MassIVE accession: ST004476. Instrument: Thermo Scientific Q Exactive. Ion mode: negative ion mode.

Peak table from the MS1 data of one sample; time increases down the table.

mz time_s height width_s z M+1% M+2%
242.078 220 1.1e5 21 - - -
168.030 220 4.6e4 131 - - -
300.106 221 1.6e5 10 - - -
148.952 221 1.1e5 126 - - -
155.071 221 7.9e4 56 - - -
220.110 221 6.3e4 11 - - -
113.061 221 6.2e4 113 - - -
70.004 221 5.5e4 23 - - -
132.982 221 5.3e4 42 - - -
427.119 221 5.0e4 10 - - -
282.096 221 5.0e4 11 - - -
288.007 221 4.1e4 39 - - -
158.090 221 5.8e4 53 - - -
215.015 221 4.7e4 60 - - -
116.025 221 4.5e4 52 - - -
142.996 222 8.8e4 30 - - -
265.148 222 4.3e4 70 - - -
256.077 223 2.8e5 11 - - -
322.077 223 2.7e5 13 - - -
146.082 223 2.3e5 11 - - -
385.073 223 1.5e5 10 - - -
437.214 223 1.5e5 8 1 19 -
276.062 223 1.1e5 10 - - -
266.187 223 7.0e4 52 - - -
185.118 223 6.9e4 61 - - -
240.085 223 5.5e4 12 - - -
177.092 223 4.2e4 53 - - -
307.095 223 4.1e4 11 - - -
303.081 223 2.5e5 11 1 12 -
244.100 223 9.4e4 11 - - -
227.165 223 5.1e4 48 - - -
149.944 223 4.3e4 41 - - -
361.039 223 4.1e4 9 - - -
364.124 224 7.0e4 12 - - -
321.080 224 6.9e4 13 - - -
143.916 224 6.3e4 52 - - -
126.936 224 4.8e4 39 - - -
118.993 225 1.8e5 10 - - -
281.248 225 9.9e4 36 - - -
105.954 225 7.7e4 22 - - -
